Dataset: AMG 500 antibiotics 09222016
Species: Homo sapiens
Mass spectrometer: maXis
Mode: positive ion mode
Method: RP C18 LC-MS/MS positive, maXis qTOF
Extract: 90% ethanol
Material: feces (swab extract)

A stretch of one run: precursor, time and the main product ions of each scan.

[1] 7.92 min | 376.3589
strong (>30%): 376.3601
medium (5-30%): 83.0846 93.0684 117.0685 138.0916 149.1273 155.0845 161.1393 165.0683 203.9648 207.1122 239.1420 243.2101 374.3526

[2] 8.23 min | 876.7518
strong (>30%): 311.2934 876.7484
medium (5-30%): 98.9837 283.2620 429.3737 533.2621 534.2584 593.2706 594.2759 872.5765 873.5843
weak (<5%): 284.2690 312.2994 461.2195

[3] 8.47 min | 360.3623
strong (>30%): 360.3646
medium (5-30%): 91.0554 97.1078 162.1293 197.1250 202.0125 268.3003 269.3193 275.0999 355.3197 358.3232

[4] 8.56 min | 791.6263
strong (>30%): 199.1698 227.2010 255.2313 283.2635 311.2952
medium (5-30%): 117.0908 228.2036 256.2361 284.2647 312.3003 789.5830
weak (<5%): 95.0867 200.1809 355.3225

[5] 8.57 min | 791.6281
strong (>30%): 199.1682 227.2011 283.2638 311.2932
medium (5-30%): 108.0864 116.0809 137.1089 200.1733 228.2056 255.2313 284.2661 312.2983
weak (<5%): 89.0607 127.1447

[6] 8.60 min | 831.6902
strong (>30%): 283.2630 311.2937
medium (5-30%): 284.2660 312.2985
weak (<5%): 83.0860 87.0450 95.0854 117.0906 137.1066 175.1321 285.2695 313.3076 327.2877 829.6321

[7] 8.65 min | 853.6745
strong (>30%): 853.6741
medium (5-30%): 283.2647 309.2791 311.2953 808.0000
weak (<5%): 175.1330 255.2351 269.2551 284.2666 312.2984 809.0032 849.7213 851.5253 851.5748

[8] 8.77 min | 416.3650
strong (>30%): 151.0749 416.3643
medium (5-30%): 123.0797 135.0811 150.0681 152.0802 177.0916 191.1056 205.1220
weak (<5%): 76.0414 108.0574 122.0724 138.0661 192.1142

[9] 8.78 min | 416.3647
strong (>30%): 151.0759 416.3655
medium (5-30%): 123.0800 150.0683 177.0896 191.1088
weak (<5%): 85.1027 122.0723 135.0819 152.0801 164.0841 165.0888 175.0730 205.1239

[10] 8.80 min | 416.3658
strong (>30%): 151.0749 416.3645
medium (5-30%): 122.0732 150.0679 191.1040 205.1243
weak (<5%): 121.0655 123.0802 135.0797 152.0816 164.0845 177.0902 192.1114 414.3871

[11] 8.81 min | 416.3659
strong (>30%): 151.0759 416.3665
medium (5-30%): 150.0667 152.0820 177.0926 191.1061 205.1239
weak (<5%): 85.1017 107.0455 121.0647 122.0737 123.0809 163.0771 176.0795

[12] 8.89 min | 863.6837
strong (>30%): 255.2323 283.2637
medium (5-30%): 227.2014 256.2370 284.2668 311.2954
weak (<5%): 97.1015 285.2693 312.2988 343.2786 415.3463

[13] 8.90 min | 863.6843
strong (>30%): 255.2323 283.2635
medium (5-30%): 227.2018 256.2365 284.2666 311.2941 312.2981
weak (<5%): 228.2055 257.2404 285.2687 299.2600 327.2921

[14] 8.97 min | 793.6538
strong (>30%): 793.6509
medium (5-30%): 283.2646 284.2678 285.2669 311.2950 312.2970 313.2981
weak (<5%): 89.0643 175.1373 255.2307 355.2605 495.3956 509.3752 791.5317

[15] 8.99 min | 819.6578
strong (>30%): 255.2324 283.2639
medium (5-30%): 227.2022 256.2365 284.2676 311.2958 656.6211
weak (<5%): 282.2779 285.2721 299.2586 638.6097 639.6105 657.6224 816.7174

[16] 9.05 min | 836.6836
strong (>30%): 255.2304 283.2621 311.2970 836.6827
medium (5-30%): 89.0611 227.2023 256.2361 284.2659 285.2689 312.2943 833.7252
weak (<5%): 585.4095 625.4841 832.7103

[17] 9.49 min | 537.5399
strong (>30%): 281.2965 282.2797 299.3061 537.5375
medium (5-30%): 95.0855 177.1646 283.2824 300.3142 535.4302
weak (<5%): 149.1354 271.2776 310.3125 312.2661 444.3800

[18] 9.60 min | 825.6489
strong (>30%): 825.6453
medium (5-30%): 283.2623
weak (<5%): 167.1447 255.2301 264.2632 284.2700 311.2912 328.2964 724.1258 734.3046 808.6699 811.3033 821.7178 823.5714

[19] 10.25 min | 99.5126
strong (>30%): 96.0091 97.0096
medium (5-30%): 79.0015 88.0037 97.1305 98.0045

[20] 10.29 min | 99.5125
strong (>30%): 87.0050 96.0096 97.0092
medium (5-30%): 74.9378 79.0007 88.0057 89.0007 90.9475 97.1003 98.0060

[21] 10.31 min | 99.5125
strong (>30%): 87.0046 96.0097 97.0095
medium (5-30%): 88.0039 90.9477
weak (<5%): 78.9974 86.9797 87.0986 89.0000 92.9456 97.1063 98.0107

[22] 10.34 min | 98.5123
strong (>30%): 87.0041 96.0095
medium (5-30%): 78.0007 81.9999 86.0056 88.0049 88.0258 90.9463
weak (<5%): 86.9478 95.0105

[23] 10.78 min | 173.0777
strong (>30%): 130.9665 148.9783 149.9734 173.0795
medium (5-30%): 99.0036 103.9565 106.0227 117.9442 126.0547 133.9225 149.9418 150.0126 150.9375

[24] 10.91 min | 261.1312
strong (>30%): 261.1319
medium (5-30%): 132.9864 148.9468 162.0004 176.9845 206.1604 218.9619 219.0297 221.9056 225.8407 254.8867 255.9257

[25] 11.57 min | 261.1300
strong (>30%): 261.1293
medium (5-30%): 220.8745 237.9272 258.8877
weak (<5%): 200.1110

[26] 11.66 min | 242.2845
strong (>30%): 242.2811
medium (5-30%): 102.0915 113.1342 155.9695 199.1328

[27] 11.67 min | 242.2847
strong (>30%): 242.2863
medium (5-30%): 202.2132 205.1526

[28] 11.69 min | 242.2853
strong (>30%): 242.2882
medium (5-30%): 113.1348 197.1917 223.1770
weak (<5%): 209.8918

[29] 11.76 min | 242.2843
strong (>30%): 242.2861
medium (5-30%): 85.0988 99.1182 108.0409

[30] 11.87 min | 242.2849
strong (>30%): 242.2867
medium (5-30%): 85.1007 159.0715 201.1297
